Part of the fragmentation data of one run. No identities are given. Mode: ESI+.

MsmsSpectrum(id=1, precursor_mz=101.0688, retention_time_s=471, mz=np.array([83.0861, 101.0721]), h=np.array([11, 100]))

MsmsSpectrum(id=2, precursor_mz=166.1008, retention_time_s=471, mz=np.array([81.0417, 120.0820, 123.8926, 124.0884, 125.0701, 125.0901, 148.0844, 166.0995]), h=np.array([5, 5, 2, 71, 2, 6, 7, 100]))

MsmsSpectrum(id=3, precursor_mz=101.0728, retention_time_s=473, mz=np.array([83.0863, 101.0713]), h=np.array([18, 100]))

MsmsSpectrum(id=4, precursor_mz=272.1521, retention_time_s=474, mz=np.array([95.0853, 136.0992, 157.0618, 164.1529, 199.0688, 202.8634, 209.1176, 230.1454, 231.1197, 256.1376, 270.2208, 270.2852, 272.1556]), h=np.array([8, 7, 9, 8, 7, 12, 6, 44, 7, 9, 12, 100, 42]))

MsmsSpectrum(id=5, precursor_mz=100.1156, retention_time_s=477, mz=np.array([89.0018, 100.1142]), h=np.array([100, 100]))

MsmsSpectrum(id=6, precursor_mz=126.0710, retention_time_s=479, mz=np.array([84.0488, 108.0592, 115.9695, 124.0880, 126.0681]), h=np.array([14, 14, 12, 18, 100]))

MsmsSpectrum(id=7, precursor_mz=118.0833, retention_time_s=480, mz=np.array([75.0537, 100.1139, 118.0866]), h=np.array([6, 6, 100]))

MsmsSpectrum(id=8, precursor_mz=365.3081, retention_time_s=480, mz=np.array([90.9771, 125.0238, 145.0276, 159.1014, 204.9954, 230.9787, 293.1803, 298.0103, 317.1739, 337.9077, 340.8734, 365.3059]), h=np.array([84, 15, 11, 19, 17, 10, 12, 14, 14, 12, 10, 100]))

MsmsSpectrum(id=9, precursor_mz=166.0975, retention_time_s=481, mz=np.array([83.9615, 84.0439, 107.0596, 120.0813, 123.0921, 124.0877, 124.1221, 125.0913, 148.0950, 149.0732, 166.0993]), h=np.array([3, 5, 13, 7, 5, 100, 4, 4, 8, 5, 92]))

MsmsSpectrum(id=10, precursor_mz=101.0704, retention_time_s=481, mz=np.array([84.0904, 101.0716]), h=np.array([8, 100]))

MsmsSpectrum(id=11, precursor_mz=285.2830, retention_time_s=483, mz=np.array([89.0594, 95.0859, 125.0956, 129.0917, 135.0705, 140.0692, 145.1257, 149.1375, 165.0964, 166.1670, 169.0736, 178.1711, 187.1001, 204.1125, 216.9301, 217.0844, 226.1179, 228.9447, 246.1189, 251.2033, 265.2612, 268.3091, 285.2852]), h=np.array([13, 7, 6, 9, 8, 8, 10, 12, 8, 8, 12, 8, 12, 5, 15, 8, 8, 10, 6, 7, 7, 7, 100]))

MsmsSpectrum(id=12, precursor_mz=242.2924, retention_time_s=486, mz=np.array([85.1011, 181.1296, 184.8912, 195.9662, 218.9939, 242.2888]), h=np.array([8, 10, 6, 5, 8, 100]))

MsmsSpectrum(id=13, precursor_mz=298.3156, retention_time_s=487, mz=np.array([85.1013, 133.0885, 172.9960, 183.0920, 184.8891, 190.0238, 197.1550, 202.8974, 224.9693, 230.1086, 256.1581, 257.1032, 258.1042, 261.2186, 298.3157]), h=np.array([3, 2, 2, 3, 17, 2, 2, 3, 2, 4, 2, 2, 2, 3, 100]))

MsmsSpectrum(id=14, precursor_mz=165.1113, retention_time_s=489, mz=np.array([81.0387, 84.0453, 85.0378, 107.0627, 120.0766, 124.0884, 125.0912, 140.9741, 165.1142]), h=np.array([13, 39, 6, 14, 8, 100, 16, 6, 47]))

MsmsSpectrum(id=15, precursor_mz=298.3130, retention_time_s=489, mz=np.array([89.0246, 101.0209, 135.1205, 149.0279, 183.1412, 184.8632, 184.8933, 192.9690, 228.9720, 239.1122, 254.1383, 263.2401, 270.8987, 281.1497, 298.3167]), h=np.array([8, 6, 10, 8, 8, 6, 26, 5, 4, 9, 7, 5, 10, 6, 100]))

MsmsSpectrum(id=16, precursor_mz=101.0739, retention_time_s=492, mz=np.array([83.0870, 101.0719]), h=np.array([8, 100]))

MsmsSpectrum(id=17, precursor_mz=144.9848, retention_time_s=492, mz=np.array([85.0418, 101.0702, 104.0460, 118.0527, 120.9504, 121.9506, 121.9674, 129.0289, 131.9527, 144.9838]), h=np.array([15, 6, 16, 4, 4, 14, 100, 7, 6, 34]))

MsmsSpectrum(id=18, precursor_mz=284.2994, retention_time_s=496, mz=np.array([82.9460, 90.9781, 152.0627, 156.9467, 183.0336, 183.0544, 184.8896, 190.8761, 201.0425, 204.1141, 224.1269, 230.0656, 234.9321, 239.1992, 240.0322, 261.0599, 265.2504, 266.2981, 267.1459, 284.3021]), h=np.array([6, 4, 3, 4, 4, 4, 4, 4, 3, 5, 4, 6, 4, 4, 4, 6, 4, 6, 4, 100]))

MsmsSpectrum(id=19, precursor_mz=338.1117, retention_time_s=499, mz=np.array([83.0844, 89.0602, 140.9619, 167.1390, 169.0284, 172.0878, 181.0934, 198.9170, 219.2068, 238.0278, 252.0993, 269.1495, 271.8331, 297.3011, 298.3148, 303.3058, 310.9090, 321.3195, 336.2024, 338.1121]), h=np.array([7, 11, 10, 7, 12, 5, 8, 11, 12, 8, 7, 14, 8, 9, 5, 6, 7, 17, 7, 100]))

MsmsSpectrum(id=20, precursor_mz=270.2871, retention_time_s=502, mz=np.array([81.0686, 125.1367, 135.0073, 148.0882, 151.0097, 168.0322, 169.1152, 184.8906, 187.0762, 195.0156, 230.1060, 230.1442, 231.1319, 232.1264, 254.1470, 270.2843]), h=np.array([3, 4, 3, 4, 3, 4, 4, 3, 6, 7, 8, 11, 10, 5, 6, 100]))

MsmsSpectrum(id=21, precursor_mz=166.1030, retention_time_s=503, mz=np.array([83.0571, 84.0642, 107.0526, 124.0883, 125.0739, 126.0750, 148.0905, 149.0669, 166.0997]), h=np.array([4, 3, 3, 82, 15, 3, 14, 3, 100]))

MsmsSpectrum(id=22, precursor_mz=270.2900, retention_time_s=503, mz=np.array([121.0722, 135.0003, 142.9536, 144.1422, 160.0776, 184.8828, 196.8855, 203.0463, 211.1031, 213.0222, 230.1481]), h=np.array([45, 52, 36, 32, 45, 32, 48, 35, 27, 52, 100]))

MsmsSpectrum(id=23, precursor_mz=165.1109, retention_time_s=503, mz=np.array([81.0435, 83.0598, 84.0398, 84.0805, 107.0400, 107.0607, 123.0806, 124.0586, 124.0878, 125.0754, 148.0888, 149.0792, 163.0771]), h=np.array([12, 6, 5, 5, 4, 7, 4, 8, 100, 16, 23, 18, 4]))

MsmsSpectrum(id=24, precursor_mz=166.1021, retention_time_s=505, mz=np.array([84.0446, 86.9907, 107.0604, 109.0582, 123.9574, 124.0611, 124.0882, 125.0733, 125.0885, 137.1004, 139.0721, 148.0904, 149.0227, 149.0965, 150.0701, 166.1001]), h=np.array([2, 3, 4, 2, 3, 2, 55, 8, 10, 2, 2, 7, 2, 3, 3, 100]))

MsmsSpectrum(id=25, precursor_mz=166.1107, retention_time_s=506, mz=np.array([123.0946, 124.0884, 125.0710, 125.0917, 148.0896, 151.0107]), h=np.array([7, 100, 7, 6, 12, 5]))

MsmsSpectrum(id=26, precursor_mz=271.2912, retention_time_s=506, mz=np.array([85.1015, 125.0877, 148.0885, 149.0884, 158.1943, 162.8944, 169.0981, 172.1746, 182.0208, 186.1036, 188.1237, 189.0976, 226.8990, 230.1445, 231.1541]), h=np.array([18, 22, 56, 14, 13, 17, 17, 16, 22, 19, 19, 14, 16, 100, 17]))

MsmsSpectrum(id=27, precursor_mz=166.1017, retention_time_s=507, mz=np.array([84.0483, 109.0644, 122.0915, 124.0897, 125.0758, 126.0922, 148.0892, 150.0738, 166.1012]), h=np.array([6, 4, 3, 100, 12, 3, 8, 4, 96]))

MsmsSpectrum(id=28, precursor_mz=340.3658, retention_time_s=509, mz=np.array([80.9482, 88.0764, 184.8833, 192.1131, 193.0960, 193.1695, 216.9226, 267.1966, 271.3099, 281.1505, 323.1495, 338.0844, 338.1210, 338.3612, 338.7238, 340.3632]), h=np.array([3, 10, 3, 3, 3, 6, 3, 4, 4, 3, 3, 2, 10, 4, 2, 100]))

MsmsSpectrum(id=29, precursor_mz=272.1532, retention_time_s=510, mz=np.array([82.0488, 148.0799, 149.0740, 182.0525, 184.9888, 212.1025, 213.1161, 230.1450, 231.1467, 232.0749, 243.0740, 255.1462, 270.1161, 270.2841, 272.1556]), h=np.array([7, 9, 5, 6, 13, 7, 10, 39, 6, 6, 7, 7, 5, 32, 100]))

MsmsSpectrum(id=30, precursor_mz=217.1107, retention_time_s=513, mz=np.array([80.9522, 90.9742, 110.0757, 127.0502, 153.1020, 158.9579, 160.0914, 160.9668, 162.0700, 163.1085, 173.0970, 177.0850, 177.1241, 183.0623]), h=np.array([100, 92, 58, 36, 36, 33, 34, 27, 41, 34, 47, 38, 45, 38]))

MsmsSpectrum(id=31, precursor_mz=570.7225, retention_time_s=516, mz=np.array([81.0305, 82.9436, 132.9923, 174.0233, 175.0862, 175.1384, 184.8894, 203.1280, 211.0417, 215.1448, 216.9266, 230.9814, 235.1254, 271.1995, 284.8153, 295.1858, 320.8728, 400.1589, 425.2240, 431.3285, 456.3243, 457.8036, 468.1119, 510.2277, 567.2369, 567.8586, 568.5633, 570.7209]), h=np.array([15, 7, 8, 11, 9, 7, 19, 8, 7, 14, 10, 8, 9, 7, 8, 11, 7, 8, 10, 13, 8, 8, 9, 8, 7, 7, 22, 100]))

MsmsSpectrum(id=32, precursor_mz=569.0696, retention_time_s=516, mz=np.array([93.0687, 99.0786, 117.0920, 147.0094, 163.1535, 175.1410, 184.8903, 191.0117, 215.1469, 273.1771, 282.2790, 298.9762, 299.3051, 311.3131, 331.2913, 345.7681, 362.9221, 362.9471, 377.1589, 391.0131, 400.7644, 401.0877, 448.3028, 487.3105, 508.4460, 524.3040, 555.3983, 567.3573]), h=np.array([29, 26, 64, 29, 30, 36, 100, 35, 35, 27, 31, 34, 27, 37, 34, 35, 26, 33, 28, 29, 26, 33, 27, 31, 31, 37, 29, 29]))

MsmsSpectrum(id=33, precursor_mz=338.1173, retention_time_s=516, mz=np.array([93.0664, 134.9973, 135.1177, 149.0724, 162.1122, 169.0336, 172.0863, 200.8542, 227.1187, 236.1468, 252.1065, 252.8611, 269.8733, 277.1065, 279.1714, 301.2481, 303.0679, 319.2023, 323.0667, 335.9085]), h=np.array([59, 50, 53, 100, 100, 66, 62, 75, 72, 56, 62, 94, 50, 78, 50, 56, 66, 66, 62, 56]))

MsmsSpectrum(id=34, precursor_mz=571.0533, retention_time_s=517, mz=np.array([81.0321, 99.0782, 101.0958, 117.0914, 118.0935, 152.0972, 175.1302, 183.0677, 184.8878, 211.0389, 233.1854, 299.1244, 302.2196, 302.7122, 312.3270, 371.2338, 424.7224, 467.3037, 484.0501, 505.3323, 523.2053, 552.0344, 553.4012, 563.3675, 568.5700, 569.3087, 569.3959, 571.0511]), h=np.array([14, 11, 7, 7, 6, 6, 11, 6, 6, 7, 6, 6, 7, 6, 7, 6, 7, 10, 7, 8, 6, 6, 7, 7, 9, 10, 6, 100]))

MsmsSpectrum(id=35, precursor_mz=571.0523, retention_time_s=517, mz=np.array([81.0298, 87.9750, 117.0896, 153.1508, 175.1326, 186.1226, 215.1452, 216.9256, 233.1744, 244.1637, 273.1862, 282.9257, 300.2938, 300.8300, 380.2300, 382.7687, 497.3451, 505.9355, 561.6855, 571.0522]), h=np.array([4, 6, 9, 4, 10, 9, 6, 4, 7, 5, 4, 4, 4, 3, 4, 3, 4, 4, 5, 100]))

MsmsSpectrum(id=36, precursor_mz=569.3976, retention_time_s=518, mz=np.array([101.0948, 117.0918, 155.0690, 158.9636, 175.1362, 177.1209, 182.1251, 186.1190, 211.0600, 233.1735, 244.1610, 247.1653, 254.0522, 273.1885, 283.2968, 300.1709, 340.2360, 388.8432, 395.1513, 400.8055, 416.9760, 467.3189, 496.3473, 526.8473, 549.5140, 555.8053, 566.5628, 566.6274]), h=np.array([38, 96, 40, 42, 100, 58, 33, 38, 37, 53, 32, 63, 33, 48, 36, 37, 43, 38, 52, 33, 40, 42, 59, 32, 40, 35, 42, 42]))

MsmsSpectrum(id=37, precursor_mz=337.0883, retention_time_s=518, mz=np.array([79.0540, 107.9720, 158.9575, 169.0364, 184.0790, 191.1025, 193.0874, 202.9658, 212.1362, 218.8776, 222.2405, 279.1548, 296.1544, 319.1725]), h=np.array([45, 53, 33, 100, 45, 37, 55, 48, 52, 57, 35, 43, 33, 32]))

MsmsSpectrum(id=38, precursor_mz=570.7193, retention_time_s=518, mz=np.array([117.0889, 175.1364, 186.1262, 190.0192, 215.1432, 226.9357, 236.0163, 247.8313, 267.1646, 302.2136, 447.8288, 466.8832, 491.3087, 508.3543, 545.6174, 563.3885, 568.5670, 570.7183]), h=np.array([13, 5, 18, 6, 6, 4, 3, 3, 4, 4, 5, 4, 4, 3, 4, 4, 8, 100]))

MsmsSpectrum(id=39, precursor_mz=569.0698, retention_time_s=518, mz=np.array([81.0294, 90.0165, 117.0908, 159.1372, 175.1337, 186.1228, 215.1445, 228.8153, 238.1878, 242.8525, 252.2719, 253.1718, 255.1553, 273.1909, 302.2054, 310.3051, 362.9239, 364.2511, 431.2799, 466.0758, 562.0428, 566.6097]), h=np.array([61, 36, 98, 38, 42, 100, 37, 71, 37, 33, 42, 38, 38, 37, 82, 63, 33, 39, 32, 32, 46, 36]))

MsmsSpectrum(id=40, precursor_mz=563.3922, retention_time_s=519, mz=np.array([81.0298, 117.0907, 123.0811, 158.9652, 169.0263, 171.0322, 175.1325, 184.8893, 185.8898, 186.1233, 215.1385, 226.9503, 233.1769, 242.8459, 259.8459, 282.2776, 282.3073, 286.8207, 346.7927, 352.7967, 430.9217, 468.1870, 515.3374, 560.3758, 560.5134, 560.8173, 561.3252, 561.4648]), h=np.array([16, 32, 12, 26, 17, 12, 27, 30, 14, 19, 15, 15, 13, 13, 11, 20, 12, 11, 13, 11, 13, 11, 15, 11, 11, 12, 100, 19]))

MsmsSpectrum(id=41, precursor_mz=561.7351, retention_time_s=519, mz=np.array([81.0300, 82.9431, 117.0913, 156.0986, 158.9698, 168.9854, 186.1272, 215.1503, 226.9276, 245.1699, 257.1623, 267.8465, 273.1885, 282.2856, 283.9980, 291.2192, 308.2845, 341.1945, 404.7411, 405.9106, 411.2076, 496.2583, 515.3309, 515.9814, 559.3289, 559.3744, 559.4767, 559.5209]), h=np.array([30, 19, 56, 26, 45, 29, 33, 45, 19, 25, 19, 28, 22, 40, 33, 28, 19, 27, 19, 19, 24, 19, 33, 19, 39, 82, 36, 100]))

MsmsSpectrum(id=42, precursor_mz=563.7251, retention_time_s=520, mz=np.array([90.9788, 99.0775, 117.0889, 158.9613, 162.9945, 175.1311, 177.1532, 184.8873, 215.1413, 226.9489, 228.8209, 244.1647, 255.1620, 292.1758, 302.2085, 309.3262, 310.3207, 327.3390, 337.1130, 349.2704, 362.9649, 497.0854, 532.0130, 546.3542, 560.3665, 560.5182, 561.1909, 561.3264]), h=np.array([8, 13, 21, 9, 8, 19, 8, 15, 15, 20, 10, 22, 9, 9, 14, 10, 12, 10, 9, 9, 10, 11, 10, 12, 18, 12, 9, 100]))

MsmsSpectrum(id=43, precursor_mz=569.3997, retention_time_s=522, mz=np.array([81.0308, 90.9753, 117.0899, 158.9271, 186.1256, 208.9030, 215.1456, 226.9525, 233.1703, 247.1528, 247.8275, 267.1756, 273.1888, 282.2859, 302.7012, 329.1848, 331.7346, 340.2421, 371.2468, 389.8740, 404.3291, 420.9341, 496.8262, 505.3389, 525.7962, 540.1523, 562.4007, 563.3708]), h=np.array([97, 25, 80, 26, 44, 29, 40, 88, 72, 32, 50, 42, 100, 33, 29, 38, 27, 29, 31, 25, 35, 27, 28, 62, 29, 32, 35, 42]))

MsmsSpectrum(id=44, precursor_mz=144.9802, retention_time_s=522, mz=np.array([104.0437, 121.9653, 131.9606, 144.9801]), h=np.array([12, 100, 12, 25]))

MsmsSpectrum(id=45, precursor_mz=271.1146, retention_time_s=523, mz=np.array([135.0064, 152.0037, 160.9619, 164.0001, 168.0384, 184.8904, 185.8804, 189.1109, 190.1018, 204.9868, 225.1046, 230.1104, 230.1401, 231.1277]), h=np.array([10, 14, 12, 11, 9, 9, 11, 22, 9, 9, 11, 15, 100, 13]))

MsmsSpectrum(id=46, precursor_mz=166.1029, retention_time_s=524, mz=np.array([83.0581, 84.0341, 84.0460, 122.0732, 124.0862, 125.0522, 125.0853, 148.0866, 150.0694]), h=np.array([6, 3, 6, 5, 100, 4, 10, 17, 4]))

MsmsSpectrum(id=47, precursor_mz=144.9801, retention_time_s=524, mz=np.array([104.0442, 121.9661, 123.9625, 131.9617, 144.9812]), h=np.array([5, 100, 5, 12, 37]))

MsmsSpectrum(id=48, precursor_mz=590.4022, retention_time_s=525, mz=np.array([81.0295, 87.9775, 117.0914, 157.1008, 169.0308, 184.8869, 184.9783, 185.8845, 186.1276, 195.9659, 200.9458, 208.1824, 215.1551, 221.2188, 247.0603, 248.1620, 259.1622, 286.9951, 310.3122, 370.7663, 373.2728, 425.7478, 470.2532, 572.7327, 587.5491, 588.3643, 588.5528, 588.8940]), h=np.array([9, 9, 14, 11, 9, 10, 12, 9, 15, 11, 9, 13, 11, 14, 9, 10, 9, 9, 14, 9, 11, 11, 9, 9, 100, 17, 36, 14]))

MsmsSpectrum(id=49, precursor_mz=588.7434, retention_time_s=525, mz=np.array([87.0465, 104.9891, 107.9653, 117.0888, 170.1175, 184.8920, 186.1259, 197.0907, 206.1362, 208.1319, 226.9551, 234.1795, 244.1623, 280.9141, 284.8154, 320.8618, 340.7812, 342.7724, 352.7988, 352.9067, 357.2831, 417.8051, 449.8016, 457.7974, 570.7486, 580.5889, 585.4937, 586.4944]), h=np.array([32, 31, 49, 46, 35, 35, 36, 31, 33, 31, 46, 35, 40, 40, 100, 43, 33, 94, 35, 42, 32, 42, 33, 37, 40, 33, 46, 33]))

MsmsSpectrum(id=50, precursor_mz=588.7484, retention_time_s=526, mz=np.array([87.0443, 117.0885, 158.9663, 177.1107, 184.8844, 186.1230, 188.0954, 201.1440, 215.1526, 233.1701, 244.1630, 284.8118, 291.2124, 294.9321, 363.9034, 368.9597, 402.7874, 406.9454, 422.0137, 465.2181, 526.3767, 540.8611, 553.3536, 584.6221, 585.4479, 586.3051, 586.5085, 587.2227]), h=np.array([42, 58, 50, 53, 100, 77, 70, 45, 73, 62, 40, 72, 68, 40, 58, 38, 47, 45, 40, 47, 47, 48, 42, 53, 40, 48, 65, 40]))

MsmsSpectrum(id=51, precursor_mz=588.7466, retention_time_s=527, mz=np.array([81.0291, 117.0899, 157.1026, 175.1328, 184.8861, 186.1111, 206.1411, 239.1797, 244.1694, 247.8398, 267.1740, 280.8738, 300.1422, 302.7120, 311.7253, 315.9832, 369.0291, 414.9440, 494.8950, 574.7209, 580.0057, 584.8442, 585.3469, 585.4338]), h=np.array([57, 69, 25, 100, 83, 63, 31, 37, 62, 68, 24, 25, 30, 40, 33, 33, 24, 24, 62, 39, 35, 32, 24, 31]))

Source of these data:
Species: Homo sapiens
Instrument: impact
Study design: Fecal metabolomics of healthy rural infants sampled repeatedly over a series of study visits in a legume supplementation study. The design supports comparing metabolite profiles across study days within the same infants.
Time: day 6
Material: feces
Clinical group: healthy
Method: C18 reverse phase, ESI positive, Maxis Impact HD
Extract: ethanol-water (9:1)
Title: Malawi Legume Study
